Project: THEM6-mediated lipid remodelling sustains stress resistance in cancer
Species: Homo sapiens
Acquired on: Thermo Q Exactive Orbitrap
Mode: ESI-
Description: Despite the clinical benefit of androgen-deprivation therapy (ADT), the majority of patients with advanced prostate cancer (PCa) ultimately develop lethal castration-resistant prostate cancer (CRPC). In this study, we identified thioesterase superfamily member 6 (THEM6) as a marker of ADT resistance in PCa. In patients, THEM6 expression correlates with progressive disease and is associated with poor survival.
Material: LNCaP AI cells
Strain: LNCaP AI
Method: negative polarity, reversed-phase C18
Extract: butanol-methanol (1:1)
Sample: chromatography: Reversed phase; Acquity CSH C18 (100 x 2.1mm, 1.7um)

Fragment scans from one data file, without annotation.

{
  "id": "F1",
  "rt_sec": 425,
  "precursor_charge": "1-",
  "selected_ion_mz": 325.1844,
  "msms": {"325.1845": 100, "234.0329": 1, "183.0122": 3, "121.0632": 1, "96.9598": 1, "59.0522": 1}
}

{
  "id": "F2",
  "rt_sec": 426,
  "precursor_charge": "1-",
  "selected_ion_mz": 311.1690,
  "msms": {"311.1689": 100, "197.0275": 1, "183.0120": 1, "133.0829": 1, "109.9522": 1, "56.9517": 1}
}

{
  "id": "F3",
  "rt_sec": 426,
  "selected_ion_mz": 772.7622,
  "msms": {"478.8262": 37, "460.8181": 40, "442.8037": 99, "425.8943": 22, "282.2513": 100, "281.2489": 84, "279.2333": 89, "172.1215": 22, "96.9697": 20, "81.9589": 19}
}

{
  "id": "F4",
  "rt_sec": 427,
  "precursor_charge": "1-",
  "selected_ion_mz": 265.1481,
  "msms": {"265.1482": 100, "96.9601": 30}
}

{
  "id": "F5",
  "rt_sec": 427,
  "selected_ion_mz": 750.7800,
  "msms": {"656.6234": 14, "456.8480": 100, "438.8351": 25, "420.8260": 63, "402.8129": 13, "336.8836": 16, "335.0670": 14, "268.7942": 12, "221.8353": 11, "216.9287": 21, "194.9462": 24, "126.8827": 10, "119.9350": 11, "96.9696": 48, "62.9341": 10}
}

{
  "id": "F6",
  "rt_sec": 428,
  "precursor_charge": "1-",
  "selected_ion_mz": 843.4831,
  "msms": {"745.5059": 35, "405.4637": 4, "281.2488": 100, "253.2181": 36, "152.9957": 8, "96.9602": 7}
}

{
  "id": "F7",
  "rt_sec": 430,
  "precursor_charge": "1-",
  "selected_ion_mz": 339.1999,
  "msms": {"339.2000": 100, "93.8739": 2, "76.0499": 2, "58.9346": 2}
}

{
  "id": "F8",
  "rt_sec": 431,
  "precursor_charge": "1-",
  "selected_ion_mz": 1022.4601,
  "msms": {"988.4505": 10, "936.6039": 10, "845.8519": 9, "429.3989": 9, "282.3449": 9, "247.8615": 9, "194.9464": 18, "176.9359": 33, "153.9864": 9, "151.0950": 8, "127.1696": 7, "96.9697": 100, "78.9587": 32}
}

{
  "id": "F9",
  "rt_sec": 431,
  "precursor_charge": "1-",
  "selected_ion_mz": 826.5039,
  "msms": {"718.8718": 6, "653.2323": 5, "605.4399": 5, "344.4235": 5, "157.8925": 5, "132.0950": 5, "96.9697": 100, "78.9588": 22}
}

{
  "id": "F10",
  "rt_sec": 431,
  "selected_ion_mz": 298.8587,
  "msms": {"237.2509": 82, "199.8548": 100, "52.8924": 80}
}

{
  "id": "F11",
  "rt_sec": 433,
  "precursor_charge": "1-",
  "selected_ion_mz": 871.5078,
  "msms": {"773.5317": 22, "281.2488": 100, "96.9603": 20}
}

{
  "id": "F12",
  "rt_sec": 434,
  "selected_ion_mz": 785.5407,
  "msms": {"785.5323": 17, "698.4783": 10, "647.9631": 9, "614.9032": 10, "609.7591": 9, "445.2054": 9, "423.3163": 9, "324.9096": 8, "307.2652": 14, "298.8842": 7, "293.2481": 95, "282.2511": 29, "281.2492": 100, "280.2344": 12, "279.2333": 29, "255.2346": 42, "254.2204": 14, "253.2175": 18, "184.1882": 8, "152.9957": 35, "96.9691": 11, "96.1336": 7, "78.9588": 17}
}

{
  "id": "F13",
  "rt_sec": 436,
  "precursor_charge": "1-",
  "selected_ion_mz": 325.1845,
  "msms": {"325.1845": 100, "183.0115": 1, "62.0917": 1}
}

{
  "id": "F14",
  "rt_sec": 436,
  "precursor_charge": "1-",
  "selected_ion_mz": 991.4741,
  "msms": {"773.5369": 32, "309.0255": 4, "281.2489": 100}
}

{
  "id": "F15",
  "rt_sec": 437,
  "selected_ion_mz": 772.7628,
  "msms": {"281.2489": 100}
}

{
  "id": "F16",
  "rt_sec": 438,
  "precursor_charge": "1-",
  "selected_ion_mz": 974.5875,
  "msms": {"540.8141": 4, "96.9697": 100, "78.9587": 30}
}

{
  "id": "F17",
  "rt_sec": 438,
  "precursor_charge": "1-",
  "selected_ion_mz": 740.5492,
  "msms": {"740.5477": 30, "288.2931": 100, "241.2178": 42, "152.9958": 10}
}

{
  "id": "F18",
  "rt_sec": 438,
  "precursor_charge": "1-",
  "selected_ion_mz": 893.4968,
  "msms": {"811.2432": 4, "773.5386": 22, "282.2541": 4, "281.2489": 100}
}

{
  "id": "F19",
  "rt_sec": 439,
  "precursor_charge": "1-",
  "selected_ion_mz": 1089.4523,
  "msms": {"896.2721": 10, "893.5025": 10, "773.5332": 55, "632.8322": 8, "515.6584": 8, "458.1734": 9, "388.7389": 8, "281.2486": 100, "233.0204": 7, "98.9758": 7}
}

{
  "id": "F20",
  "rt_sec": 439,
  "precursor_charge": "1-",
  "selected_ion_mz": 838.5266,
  "msms": {"740.5484": 47, "289.2958": 6, "288.2929": 100, "241.2175": 40, "152.9958": 9, "96.9598": 11}
}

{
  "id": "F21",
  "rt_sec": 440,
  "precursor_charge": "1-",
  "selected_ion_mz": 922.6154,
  "msms": {"900.2750": 92, "534.4872": 100, "363.8332": 82, "300.7181": 70, "281.0944": 68, "236.8774": 66, "202.1368": 81, "101.0246": 71, "90.0234": 62, "71.0133": 75}
}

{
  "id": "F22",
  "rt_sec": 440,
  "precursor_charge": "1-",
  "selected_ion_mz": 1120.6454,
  "msms": {"390.0103": 9, "238.1655": 7, "171.9214": 7, "147.0666": 6, "134.1464": 6, "105.0949": 7, "96.9695": 100, "78.9589": 42}
}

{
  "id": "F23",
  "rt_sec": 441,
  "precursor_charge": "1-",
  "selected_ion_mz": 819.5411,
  "msms": {"819.5505": 76, "617.9656": 12, "542.9207": 13, "403.2597": 46, "371.9678": 12, "277.2578": 10, "253.2169": 100, "241.0129": 23, "190.0357": 10, "176.8708": 11, "79.1131": 10}
}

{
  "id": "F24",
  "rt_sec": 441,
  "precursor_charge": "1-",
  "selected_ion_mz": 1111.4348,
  "msms": {"963.1278": 8, "773.5396": 61, "542.2179": 8, "281.2485": 100, "176.0852": 6, "147.0358": 7, "122.1370": 6, "112.1514": 6, "101.0145": 7}
}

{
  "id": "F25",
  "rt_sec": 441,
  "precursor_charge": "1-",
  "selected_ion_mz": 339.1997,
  "msms": {"339.2002": 100, "222.9254": 2, "113.9396": 3}
}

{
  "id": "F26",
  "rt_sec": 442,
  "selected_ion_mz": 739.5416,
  "msms": {"739.5356": 11, "288.2932": 100, "287.2864": 46, "241.2176": 59, "152.9961": 15}
}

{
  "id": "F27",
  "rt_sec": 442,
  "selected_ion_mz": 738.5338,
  "msms": {"666.5120": 16, "395.2182": 7, "377.2102": 25, "288.2922": 38, "287.2861": 37, "259.8237": 7, "256.7173": 7, "245.8760": 7, "241.2176": 100, "176.7812": 6, "152.9958": 25, "78.9587": 12, "62.0283": 6, "60.0376": 6}
}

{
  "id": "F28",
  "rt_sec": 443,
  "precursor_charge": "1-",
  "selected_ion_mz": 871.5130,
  "msms": {"773.5374": 19, "281.2489": 100, "96.9601": 20}
}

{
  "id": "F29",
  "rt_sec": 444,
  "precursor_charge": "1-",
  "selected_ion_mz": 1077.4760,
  "msms": {"1054.9218": 4, "1048.6528": 5, "954.4329": 5, "880.7969": 4, "859.5387": 100, "841.6547": 5, "651.6636": 4, "553.2755": 4, "391.2251": 6, "305.2484": 17, "255.2330": 7, "241.0112": 7, "223.0023": 4}
}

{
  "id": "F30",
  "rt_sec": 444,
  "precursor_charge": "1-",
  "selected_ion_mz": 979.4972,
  "msms": {"911.6191": 12, "859.5351": 100, "305.2490": 49, "268.9499": 10, "255.2325": 57, "241.0130": 21, "152.9965": 18, "101.1030": 8}
}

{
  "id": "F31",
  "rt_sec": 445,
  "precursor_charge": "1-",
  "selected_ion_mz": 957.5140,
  "msms": {"859.5375": 100, "513.9963": 10, "305.2509": 13, "282.2974": 11, "255.2340": 18, "241.0131": 16, "159.8244": 9, "137.0964": 12, "96.9890": 9, "96.9602": 20, "94.9339": 8, "67.9597": 7}
}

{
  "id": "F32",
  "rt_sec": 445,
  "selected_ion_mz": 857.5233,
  "msms": {"857.5267": 32, "817.9354": 18, "391.2259": 28, "350.2571": 15, "305.2493": 34, "283.2642": 30, "281.2487": 18, "275.2231": 17, "255.2333": 100, "152.9960": 99, "96.9699": 18, "78.0327": 12, "62.9601": 14}
}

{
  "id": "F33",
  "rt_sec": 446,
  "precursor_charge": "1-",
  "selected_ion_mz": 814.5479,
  "msms": {"96.9696": 100, "78.9588": 24}
}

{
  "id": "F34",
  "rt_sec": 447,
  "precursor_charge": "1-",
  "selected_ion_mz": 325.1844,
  "msms": {"325.1845": 100, "315.0519": 1, "236.9883": 1, "183.0127": 2, "176.8808": 1, "112.9848": 1, "102.0751": 1}
}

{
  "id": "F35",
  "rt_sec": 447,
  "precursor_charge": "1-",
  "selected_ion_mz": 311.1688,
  "msms": {"311.1691": 100, "290.0532": 1, "255.8385": 1, "210.7765": 1, "183.0119": 3, "149.0972": 1}
}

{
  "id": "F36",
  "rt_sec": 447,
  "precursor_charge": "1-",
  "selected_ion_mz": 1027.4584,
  "msms": {"970.2837": 8, "809.5245": 100, "786.4822": 8, "499.6568": 8, "442.2256": 8, "304.7794": 7, "255.2315": 16, "241.0121": 9, "232.1953": 8, "129.9892": 6, "90.9578": 7}
}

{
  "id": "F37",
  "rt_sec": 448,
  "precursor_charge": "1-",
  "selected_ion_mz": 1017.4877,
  "msms": {"799.5474": 40, "551.7448": 8, "518.0126": 9, "307.2652": 58, "290.0883": 8, "281.2489": 53, "241.7659": 8, "216.9286": 100, "198.9182": 73, "96.9696": 65, "78.9586": 13}
}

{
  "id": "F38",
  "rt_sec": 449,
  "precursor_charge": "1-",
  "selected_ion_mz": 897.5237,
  "msms": {"799.5460": 27, "687.5461": 13, "307.2647": 26, "281.2487": 30, "194.9468": 6, "176.9361": 8, "96.9696": 100, "78.9588": 21}
}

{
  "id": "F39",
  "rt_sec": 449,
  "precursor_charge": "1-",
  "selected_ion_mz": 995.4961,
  "msms": {"799.5413": 43, "687.5458": 16, "194.9471": 9, "176.9360": 12, "96.9696": 100, "78.9588": 31}
}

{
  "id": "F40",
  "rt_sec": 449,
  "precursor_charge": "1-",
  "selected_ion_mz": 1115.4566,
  "msms": {"314.9068": 13, "216.9285": 100, "198.9180": 56, "96.9696": 31, "78.9586": 17}
}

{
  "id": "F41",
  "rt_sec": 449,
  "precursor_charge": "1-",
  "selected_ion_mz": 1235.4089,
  "msms": {"1212.9169": 5, "884.7195": 6, "867.0524": 5, "617.2134": 5, "336.8874": 75, "318.8769": 100, "316.0756": 5, "300.8663": 88, "216.9286": 30, "198.9190": 19, "162.8353": 5, "122.0375": 5, "96.9696": 20}
}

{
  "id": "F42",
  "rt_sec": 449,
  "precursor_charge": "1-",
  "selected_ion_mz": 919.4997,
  "msms": {"307.2653": 5, "216.9287": 75, "198.9181": 100, "96.9696": 98, "78.9587": 29}
}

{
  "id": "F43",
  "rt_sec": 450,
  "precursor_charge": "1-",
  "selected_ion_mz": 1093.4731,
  "msms": {"799.5380": 72, "689.2642": 7, "687.5474": 16, "574.5274": 8, "540.7428": 7, "511.0492": 7, "194.9468": 27, "185.8823": 8, "176.9366": 10, "96.9697": 100, "91.0972": 10, "88.8870": 7, "78.9587": 40}
}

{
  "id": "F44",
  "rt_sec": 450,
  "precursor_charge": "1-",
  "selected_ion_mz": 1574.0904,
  "msms": {"1544.6929": 10, "1225.5450": 7, "1125.3086": 8, "799.5500": 34, "773.5336": 41, "355.7632": 6, "307.2652": 41, "281.2483": 100, "231.5331": 5, "199.1665": 5, "183.8685": 4, "156.2436": 4}
}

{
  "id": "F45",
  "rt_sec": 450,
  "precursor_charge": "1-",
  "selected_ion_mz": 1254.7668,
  "msms": {"479.3272": 96, "410.5131": 100, "357.2078": 91, "193.5982": 83, "181.6962": 90, "115.5223": 86}
}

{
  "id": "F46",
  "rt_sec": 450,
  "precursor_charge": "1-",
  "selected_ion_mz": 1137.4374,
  "msms": {"934.2976": 11, "541.5087": 12, "336.8864": 69, "318.8772": 100, "300.8666": 89, "249.2819": 10, "216.9283": 42, "198.9192": 22, "96.9696": 43, "78.9588": 10}
}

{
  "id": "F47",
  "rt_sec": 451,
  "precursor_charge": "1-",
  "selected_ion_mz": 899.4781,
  "msms": {"899.4702": 10, "801.5522": 18, "689.5559": 8, "281.2486": 7, "176.9357": 7, "96.9696": 100, "78.9587": 25}
}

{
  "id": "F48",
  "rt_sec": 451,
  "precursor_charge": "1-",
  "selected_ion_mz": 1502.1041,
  "msms": {"909.1650": 7, "799.5404": 100, "761.5239": 7, "687.5464": 74, "307.2623": 8, "155.5532": 6, "141.6849": 5}
}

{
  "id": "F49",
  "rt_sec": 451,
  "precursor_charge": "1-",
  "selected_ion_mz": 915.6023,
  "msms": {"915.6055": 59, "909.3444": 6, "697.4355": 31, "615.2527": 5, "607.4047": 47, "479.2671": 13, "389.2326": 62, "347.2255": 7, "341.7292": 6, "282.0399": 5, "277.1810": 100, "206.1328": 6, "205.1598": 24, "139.8306": 6, "110.8585": 5, "96.1248": 5, "92.0391": 5, "90.9618": 5, "68.0007": 5}
}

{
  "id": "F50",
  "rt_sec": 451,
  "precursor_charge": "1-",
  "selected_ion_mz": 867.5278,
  "msms": {"804.0242": 5, "164.9572": 81, "96.9696": 100, "78.9587": 21}
}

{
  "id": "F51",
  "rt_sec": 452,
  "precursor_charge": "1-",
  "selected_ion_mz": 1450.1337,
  "msms": {"687.5463": 100, "168.0431": 14}
}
